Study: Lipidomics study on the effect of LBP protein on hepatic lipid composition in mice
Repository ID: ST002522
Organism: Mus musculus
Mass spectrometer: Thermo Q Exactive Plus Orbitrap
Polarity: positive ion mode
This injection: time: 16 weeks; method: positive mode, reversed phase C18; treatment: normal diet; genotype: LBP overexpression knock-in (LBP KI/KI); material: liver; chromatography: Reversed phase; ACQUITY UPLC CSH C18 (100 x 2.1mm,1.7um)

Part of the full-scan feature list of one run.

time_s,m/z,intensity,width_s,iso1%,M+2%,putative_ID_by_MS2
1040,219.708,6.7e6,6,16,-,
1040,1718.546,6.1e6,7,135,76,
1040,219.959,4.2e6,6,-,-,
1040,934.883,3.3e6,9,94,-,
1040,313.275,2.8e6,215,-,-,
1041,852.805,2.6e9,5,59,18,
1041,579.537,8.4e7,6,46,8,C37H71O4+
1041,1687.575,6.7e7,5,122,72,
1041,922.884,4.8e7,5,66,25,
1041,936.899,4.3e7,6,66,23,C59H118NO6+
1041,551.506,4.2e7,5,42,10,
1041,1713.590,2.9e7,5,121,83,
1041,213.198,2.7e7,5,18,-,
1041,213.204,1.9e7,5,18,-,
1041,213.448,1.6e7,5,-,-,
1041,213.455,1.2e7,5,-,-,
1043,1692.528,1.4e7,7,104,68,
1043,301.547,5.0e6,6,-,-,
1044,857.760,4.0e7,11,61,19,
1044,873.735,4.8e6,10,59,26,
1047,892.836,1.6e7,5,66,-,TG 53:1; C56H106O6 [M+NH4]+
1047,897.792,2.7e6,5,74,27,C56H106O6 [M+Na]+
1049,866.821,8.8e7,5,61,19,
1049,871.776,1.8e7,5,60,19,
1049,894.850,1.0e7,7,53,14,
1050,829.729,2.2e6,8,60,20,
1053,911.807,9.8e6,5,62,23,
1053,934.881,8.0e6,5,50,-,
1053,958.883,4.2e6,6,65,-,TG 58:3; C61H112O6 [M+NH4]+
1054,906.852,2.4e8,5,67,-,TG 54:1; C57H108O6 [M+NH4]+
1054,932.868,9.9e6,6,70,-,TG 56:2; C59H110O6 [M+NH4]+
1054,1769.655,4.6e6,6,124,-,
1054,976.931,3.5e6,5,74,-,
1054,605.553,3.2e6,5,56,-,C39H73O4+
1054,990.948,3.2e6,5,66,-,
1054,226.709,2.6e6,6,-,-,
1054,881.309,2.5e6,6,60,-,
1055,880.837,2.2e9,5,62,20,TG 52:0; C55H106O6 [M+NH4]+
1055,579.537,5.8e7,5,40,10,C37H71O4+
1055,950.915,4.9e7,5,68,25,
1055,1743.638,4.8e7,5,116,70,
1055,964.931,4.0e7,5,73,27,
1055,607.569,3.7e7,5,42,10,C39H75O4+
1055,220.206,2.1e7,5,19,-,
1055,220.212,1.7e7,5,19,-,
1055,220.456,1.3e7,5,-,-,
1055,936.898,1.0e7,6,66,24,C59H118NO6+
1055,220.463,1.0e7,5,-,-,
1055,921.864,4.4e6,5,-,-,
1056,885.791,3.8e7,10,66,22,
1056,1748.591,1.3e7,6,108,71,
1056,901.766,4.8e6,9,55,21,
1056,301.547,4.0e6,6,-,-,
1062,894.852,3.0e7,5,62,20,TG 53:0; C56H108O6 [M+NH4]+
1062,899.807,7.1e6,5,70,20,
1067,908.868,2.9e8,5,63,22,TG 54:0; C57H110O6 [M+NH4]+
1067,936.898,2.0e7,7,64,22,C59H118NO6+
1067,992.963,8.8e6,7,70,26,
1067,978.947,7.8e6,7,66,24,
1067,934.884,7.0e6,5,-,-,TG 56:1; C59H112O6 [M+NH4]+
1067,935.884,6.8e6,5,-,-,
1067,227.213,3.2e6,5,21,-,
1067,929.796,2.9e6,5,69,31,
1068,913.822,3.1e7,7,63,22,
1068,607.569,1.1e7,5,45,10,C39H75O4+
1074,922.884,3.4e6,7,-,-,C58H116NO6+
1075,883.776,2.3e6,157,62,-,C55H104O6 [M+Na]+
1076,858.764,3.2e6,157,32,8,TG 51:4; C54H96O6 [M+NH4]+
1079,936.900,6.5e6,5,67,21,
1080,829.730,2.9e6,157,59,-,
1086,1066.958,3.7e6,7,85,32,
1090,964.931,2.3e6,7,71,22,
1094,1263.193,4.0e6,5,100,53,
1103,1331.256,2.8e6,4,103,-,
1179,857.760,5.7e6,157,-,-,
1237,226.953,3.7e6,25,3,-,
1238,430.916,2.4e6,20,6,-,
1252,758.574,4.7e6,4,45,-,PC 34:2; C42H80NO8P [M+H]+
1252,852.806,4.4e6,4,58,17,
1252,876.805,4.4e6,4,56,-,TG 52:2; C55H102O6 [M+NH4]+
1252,874.790,3.2e6,4,60,-,
1252,880.837,3.1e6,4,61,-,TG 52:0; C55H106O6 [M+NH4]+
1252,806.574,2.7e6,7,46,28,PC 38:6; C46H80NO8P [M+H]+
1252,782.574,2.4e6,4,50,-,
1252,760.589,2.3e6,7,41,11,
1252,881.762,2.3e6,4,58,-,
1252,878.820,2.3e6,4,54,-,
1252,857.761,2.2e6,7,55,20,
